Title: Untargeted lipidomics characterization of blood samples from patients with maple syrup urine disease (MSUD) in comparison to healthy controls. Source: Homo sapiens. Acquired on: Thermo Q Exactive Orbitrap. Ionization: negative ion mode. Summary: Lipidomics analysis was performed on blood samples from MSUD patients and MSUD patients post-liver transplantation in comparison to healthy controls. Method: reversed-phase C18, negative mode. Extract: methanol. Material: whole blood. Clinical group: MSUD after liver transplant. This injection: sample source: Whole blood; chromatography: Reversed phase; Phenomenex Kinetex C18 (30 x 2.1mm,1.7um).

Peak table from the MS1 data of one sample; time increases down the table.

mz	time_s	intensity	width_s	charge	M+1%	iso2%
329.031	11	5.1e7	3	1	11	-
348.001	11	1.4e7	3	-	-	-
611.145	11	1.2e7	3	1	24	-
305.069	11	4.0e6	3	2	20	-
338.989	11	2.3e6	3	-	-	-
426.023	11	8.4e5	6	-	-	-
352.997	11	8.4e5	4	-	-	-
348.998	11	6.3e5	4	-	-	-
313.053	12	4.3e7	4	1	20	13
347.040	12	2.5e7	4	1	11	2
306.077	12	2.1e7	4	1	10	4
167.020	12	1.3e7	4	-	-	-
351.011	12	9.9e6	4	-	-	-
335.035	12	8.8e6	4	1	18	-
346.056	12	8.4e6	4	1	9	-
164.011	12	8.2e6	4	-	-	-
195.050	12	7.3e6	4	-	-	-
146.045	12	5.9e6	4	-	-	-
156.022	12	5.0e6	4	2	13	-
187.006	12	4.2e6	4	-	-	-
133.013	12	3.8e6	4	-	-	-
366.987	12	3.7e6	4	-	-	-
290.089	12	3.6e6	4	-	-	-
343.995	12	3.5e6	4	-	-	-
132.029	12	2.3e6	4	-	-	-
128.034	12	2.2e6	4	-	-	-
328.059	12	1.9e6	4	-	-	-
134.893	12	1.7e6	3	-	-	-
135.029	12	1.4e6	6	-	-	-
168.990	12	1.4e6	4	-	-	-
649.099	12	1.3e6	4	-	-	-
633.128	12	1.3e6	4	-	-	-
369.983	12	1.2e6	4	-	-	-
404.999	12	1.2e6	4	-	-	-
385.958	12	8.3e5	5	-	-	-
460.177	12	8.1e5	6	-	-	-
164.512	12	7.9e5	4	-	-	-
259.023	12	7.9e5	4	-	-	-
368.985	12	7.8e5	4	-	-	-
224.062	12	7.8e5	4	-	-	-
157.021	12	5.9e5	4	-	-	-
229.012	12	5.8e5	4	-	-	-
272.089	12	5.7e5	4	-	-	-
136.890	12	5.6e5	3	-	-	-
149.045	12	3.6e5	5	-	-	-
215.033	14	6.2e7	4	-	-	-
217.030	14	2.1e7	4	-	-	-
145.061	14	2.5e6	5	-	-	-
129.055	14	2.4e6	6	-	-	-
252.045	14	1.9e6	6	-	-	-
369.022	14	1.3e6	5	-	-	-
180.066	14	9.2e5	6	-	-	-
154.061	14	8.2e5	6	-	-	-
267.074	14	7.4e5	5	-	-	-
433.013	14	6.5e5	5	-	-	-
203.021	14	4.8e5	6	-	-	-
138.055	14	4.6e5	5	-	-	-
243.062	14	3.0e5	5	-	-	-
229.058	14	2.7e5	6	-	-	-
130.086	15	6.1e6	6	1	7	-
179.055	15	4.6e6	6	-	-	-
171.027	15	2.3e6	5	-	-	-
264.952	15	1.0e6	8	-	-	-
198.074	15	9.8e5	4	-	-	-
448.989	15	7.0e5	6	-	-	-
161.045	15	6.7e5	6	-	-	-
302.909	15	4.5e5	5	-	-	-
223.082	15	4.3e5	5	-	-	-
212.065	15	4.2e5	4	-	-	-
134.942	15	3.9e5	6	-	-	-
198.975	15	3.8e5	4	-	-	-
376.946	15	3.6e5	5	-	-	-
464.964	15	3.4e5	6	-	-	-
143.034	15	3.1e5	5	-	-	-
286.935	15	3.0e5	6	-	-	-
212.090	16	3.0e6	5	-	-	-
228.064	16	2.0e6	5	-	-	-
164.071	16	1.9e6	6	-	-	-
239.077	16	1.7e6	5	-	-	-
305.024	16	1.4e6	7	1	10	-
132.945	16	1.2e6	7	-	-	-
410.904	16	1.2e6	6	-	-	-
312.927	16	1.0e6	6	-	-	-
394.930	16	9.8e5	6	-	-	-
203.082	16	8.3e5	6	-	-	-
296.953	16	8.1e5	6	-	-	-
246.075	16	7.3e5	5	-	-	-
314.906	16	5.9e5	6	-	-	-
187.001	16	5.7e5	5	-	-	-
412.902	16	5.6e5	6	-	-	-
214.049	16	4.8e5	6	-	-	-
262.049	16	4.3e5	4	-	-	-
490.048	16	4.0e5	4	-	-	-
494.905	16	3.8e5	6	-	-	-
330.898	16	3.7e5	6	-	-	-
396.909	16	3.1e5	5	-	-	-
141.016	17	2.7e7	8	1	4	1
156.990	17	2.6e7	8	1	5	8
434.948	17	6.7e6	6	1	12	22
336.972	17	6.6e6	6	1	9	14
418.975	17	5.0e6	6	1	13	13
238.994	17	4.4e6	7	1	6	9
320.997	17	4.3e6	6	1	10	6
516.951	17	3.5e6	6	1	14	21
223.020	17	2.6e6	7	1	7	-
614.929	17	2.6e6	6	1	15	27
254.968	17	2.4e6	7	1	7	15
403.001	17	1.9e6	6	1	12	-
598.955	17	1.7e6	6	1	13	22
500.978	17	1.6e6	6	-	-	-
696.932	17	1.2e6	6	1	22	28
508.881	17	9.6e5	6	-	-	-
590.885	17	8.1e5	6	-	-	-
492.907	17	7.7e5	6	-	-	-
328.901	17	7.6e5	6	-	-	-
606.859	17	6.8e5	6	-	-	-
426.878	17	6.2e5	7	-	-	-
582.981	17	6.0e5	6	-	-	-
688.861	17	5.9e5	6	-	-	-
680.958	17	5.2e5	5	-	-	-
485.004	17	5.1e5	6	-	-	-
376.964	17	4.9e5	6	-	-	-
672.888	17	4.7e5	5	-	-	-
786.838	17	4.7e5	5	-	-	-
574.911	17	4.6e5	6	-	-	-
510.879	17	4.6e5	6	-	-	-
704.835	17	4.6e5	5	-	-	-
294.961	17	4.6e5	6	-	-	-
608.857	17	4.3e5	6	-	-	-
524.855	17	4.2e5	6	-	-	-
592.882	17	4.0e5	6	-	-	-
428.875	17	3.6e5	7	-	-	-
778.935	17	3.6e5	5	-	-	-
330.880	17	3.5e5	7	-	-	-
788.839	17	3.4e5	5	-	-	-
706.835	17	3.4e5	6	-	-	-
412.883	17	3.4e5	7	-	-	-
770.864	17	3.3e5	6	-	-	-
690.862	17	3.3e5	6	-	-	-
868.841	17	3.2e5	4	-	-	-
622.832	17	3.1e5	6	-	-	-
802.812	17	2.9e5	5	-	-	-
886.814	17	2.9e5	5	-	-	-
313.120	17	2.9e5	7	-	-	-
428.857	17	2.8e5	5	-	-	-
674.888	17	2.7e5	5	-	-	-
352.945	19	4.6e6	7	1	9	20
450.922	19	3.8e6	6	1	12	26
532.925	19	3.7e6	6	1	14	27
630.903	19	2.5e6	6	1	16	34
548.899	19	1.8e6	6	1	12	34
712.906	19	1.6e6	5	1	18	43
169.065	19	1.4e6	4	-	-	-
728.880	19	1.2e6	5	1	17	39
810.883	19	8.5e5	5	-	-	-
646.877	19	8.5e5	5	-	-	-
392.938	19	7.3e5	6	-	-	-
794.909	19	7.0e5	5	-	-	-
170.073	19	6.3e5	4	-	-	-
490.915	19	6.1e5	6	-	-	-
654.864	19	6.1e5	5	-	-	-
474.941	19	5.8e5	6	-	-	-
826.857	19	5.6e5	5	-	-	-
670.838	19	4.9e5	5	-	-	-
908.860	19	4.9e5	5	-	-	-
752.841	19	4.8e5	5	-	-	-
572.860	19	4.7e5	5	-	-	-
259.112	19	4.6e5	4	-	-	-
736.867	19	4.5e5	5	-	-	-
892.887	19	4.4e5	5	-	-	-
327.064	19	4.3e5	4	-	-	-
812.881	19	4.2e5	5	-	-	-
556.887	19	4.2e5	5	-	-	-
638.890	19	4.1e5	5	-	-	-
744.854	19	3.8e5	5	-	-	-
408.912	19	3.7e5	6	-	-	-
768.815	19	3.4e5	5	-	-	-
828.855	19	3.4e5	5	-	-	-
572.918	19	3.3e5	5	-	-	-
648.876	19	3.3e5	5	-	-	-
834.845	19	3.3e5	5	-	-	-
850.818	19	3.3e5	5	-	-	-
506.889	19	3.3e5	5	-	-	-
796.907	19	3.0e5	5	-	-	-
588.892	19	2.8e5	5	-	-	-
310.935	19	2.8e5	6	-	-	-
255.631	20	4.6e5	3	-	-	-
367.213	20	4.3e5	10	1	21	-
144.044	21	3.1e5	5	-	-	-
367.159	22	7.5e5	5	1	21	-
145.097	22	4.3e5	14	-	-	-
464.302	23	5.5e5	3	1	29	-
369.174	28	4.6e5	6	1	23	5
351.218	28	3.3e5	10	1	23	-
201.025	30	1.2e6	122	-	-	-
507.224	32	3.1e5	4	1	27	6
448.307	34	1.2e6	4	1	31	5
498.290	37	2.8e5	5	1	31	-
311.223	45	8.5e5	13	1	20	2
248.080	45	2.8e5	15	2	27	-
